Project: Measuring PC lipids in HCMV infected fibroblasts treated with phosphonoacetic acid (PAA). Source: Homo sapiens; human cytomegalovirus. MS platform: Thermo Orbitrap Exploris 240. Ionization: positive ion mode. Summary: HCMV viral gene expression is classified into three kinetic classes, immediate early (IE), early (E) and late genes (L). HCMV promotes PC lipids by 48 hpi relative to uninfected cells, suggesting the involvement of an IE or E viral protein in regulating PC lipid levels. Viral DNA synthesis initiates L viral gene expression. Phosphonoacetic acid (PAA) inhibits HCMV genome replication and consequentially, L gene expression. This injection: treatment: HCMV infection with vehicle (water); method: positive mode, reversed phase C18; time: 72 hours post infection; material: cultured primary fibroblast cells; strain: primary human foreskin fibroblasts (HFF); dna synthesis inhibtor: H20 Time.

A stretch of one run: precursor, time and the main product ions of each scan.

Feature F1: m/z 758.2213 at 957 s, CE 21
149.045 <8> / 221.084 <9> / 281.051 <13> / 299.062 <32> / 355.070 <14> /
359.029 <10> / 415.037 <14> / 429.090 <13> / 503.107 <10> / 758.222 <100>

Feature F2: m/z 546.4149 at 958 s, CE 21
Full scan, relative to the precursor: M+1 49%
63.072 <33> / 112.871 <34> / 156.138 <100> / 158.964 <38> / 202.232 <30> /
257.750 <29> / 470.249 <36>

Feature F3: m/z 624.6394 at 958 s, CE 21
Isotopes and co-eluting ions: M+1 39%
69.075 <16> / 79.017 <14> / 80.948 <20> / 88.112 <100> / 96.051 <18> /
120.893 <14> / 279.914 <17> / 509.360 <18> / 513.257 <41> / 566.570 <26>

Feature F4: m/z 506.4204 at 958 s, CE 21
64.977 <100> / 74.021 <68> / 102.128 <91> / 103.123 <76> / 116.107 <97> /
166.209 <67> / 194.909 <69> / 217.817 <72> / 275.282 <74> / 370.034 <74>

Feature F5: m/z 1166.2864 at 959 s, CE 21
122.783 <89> / 125.673 <82> / 156.394 <100> / 157.429 <99> / 164.733 <98> /
312.109 <85> / 434.583 <89> / 591.461 <94>

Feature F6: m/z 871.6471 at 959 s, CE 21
163.141 <13> / 209.201 <100> / 407.781 <14> / 647.333 <15> / 676.137 <13> /
845.928 <15> / 863.492 <15>

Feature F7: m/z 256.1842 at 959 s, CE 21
88.076 <1> / 125.107 <1> / 194.009 <5> / 256.184 <100>

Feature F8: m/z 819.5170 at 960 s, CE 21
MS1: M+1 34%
124.958 <53> / 148.079 <71> / 156.175 <100> / 433.714 <56> / 640.624 <65>

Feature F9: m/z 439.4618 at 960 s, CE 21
53.275 <94> / 57.872 <95> / 64.590 <99> / 72.700 <93> / 84.805 <100> /
110.378 <88> / 125.531 <99> / 146.577 <87> / 186.503 <90> / 197.722 <94>

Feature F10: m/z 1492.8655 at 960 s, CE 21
187.130 <54> / 202.090 <100> / 339.415 <55> / 488.982 <63> / 561.255 <63> /
786.809 <68> / 1434.102 <60> / 1437.701 <65>

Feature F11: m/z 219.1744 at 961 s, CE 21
104.889 <2> / 148.039 <2> / 219.174 <100>

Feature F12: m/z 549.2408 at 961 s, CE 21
171.120 <48> / 296.365 <56> / 309.386 <46> / 403.670 <47> / 403.792 <51> /
413.267 <100> / 447.895 <53>

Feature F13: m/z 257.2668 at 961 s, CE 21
124.133 <1> / 125.107 <1> / 151.913 <1> / 195.013 <3> / 196.005 <1> /
257.267 <100>

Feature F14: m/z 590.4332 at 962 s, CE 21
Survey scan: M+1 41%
78.257 <18> / 102.128 <100> / 590.433 <39>

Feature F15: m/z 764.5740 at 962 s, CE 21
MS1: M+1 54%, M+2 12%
102.128 <100> / 764.574 <38>

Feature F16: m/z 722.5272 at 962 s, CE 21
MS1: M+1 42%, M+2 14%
102.128 <3> / 169.151 <3> / 410.103 <2> / 495.265 <9> / 498.918 <2> /
513.388 <2> / 551.327 <24> / 607.390 <29> / 663.452 <35> / 722.527 <100>

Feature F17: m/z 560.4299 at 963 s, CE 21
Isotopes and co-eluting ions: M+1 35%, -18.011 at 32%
118.059 <50> / 158.964 <76> / 170.154 <100> / 301.687 <63> / 468.346 <51>

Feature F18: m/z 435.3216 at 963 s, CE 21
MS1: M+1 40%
52.008 <33> / 57.922 <30> / 68.100 <28> / 77.027 <28> / 143.865 <28> /
149.056 <29> / 199.889 <25> / 207.800 <26> / 435.325 <100>

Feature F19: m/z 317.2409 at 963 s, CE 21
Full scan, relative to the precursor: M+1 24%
93.877 <9> / 102.128 <100> / 103.883 <9> / 133.931 <9> / 141.838 <9> /
311.798 <11>

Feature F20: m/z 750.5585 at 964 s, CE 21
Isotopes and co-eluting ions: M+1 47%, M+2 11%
88.112 <100> / 750.558 <60>

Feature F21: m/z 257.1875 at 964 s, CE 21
50.065 <1> / 149.983 <1> / 195.013 <4> / 196.005 <2> / 223.892 <1> /
257.188 <100>

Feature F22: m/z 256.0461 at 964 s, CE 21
88.076 <8> / 125.107 <9> / 194.009 <68> / 256.046 <100>

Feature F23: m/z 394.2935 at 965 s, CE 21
74.028 <30> / 149.023 <42> / 150.027 <44> / 151.029 <39> / 209.117 <100> /
225.017 <27> / 241.217 <28> / 328.112 <28> / 328.845 <29> / 394.299 <39>

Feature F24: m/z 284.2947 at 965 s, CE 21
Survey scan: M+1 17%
284.056 <1> / 284.295 <100>

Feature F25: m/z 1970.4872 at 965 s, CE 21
329.848 <90> / 344.310 <86> / 475.819 <88> / 592.545 <86> / 677.647 <93> /
1034.078 <95> / 1202.973 <88> / 1563.479 <94> / 1604.992 <90> / 1731.088 <100>

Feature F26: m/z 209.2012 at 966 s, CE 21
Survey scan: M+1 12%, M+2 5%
149.023 <4> / 209.201 <100>

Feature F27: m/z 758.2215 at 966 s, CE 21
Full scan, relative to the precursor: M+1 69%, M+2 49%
149.045 <39> / 221.084 <44> / 281.051 <43> / 282.052 <37> / 299.062 <100> /
300.062 <68> / 356.070 <38> / 359.030 <56> / 360.029 <55> / 504.107 <34>

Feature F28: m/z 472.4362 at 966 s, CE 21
68.938 <33> / 102.128 <100> / 237.750 <33> / 299.222 <30> / 309.246 <34> /
389.402 <32>

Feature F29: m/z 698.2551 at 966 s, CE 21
149.046 <21> / 221.085 <42> / 225.043 <24> / 239.094 <34> / 288.356 <18> /
295.103 <39> / 345.083 <21> / 369.122 <37> / 560.783 <19> / 698.253 <100>

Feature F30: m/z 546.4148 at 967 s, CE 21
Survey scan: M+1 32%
145.955 <36> / 156.138 <100> / 293.314 <32> / 368.416 <33> / 468.316 <31>
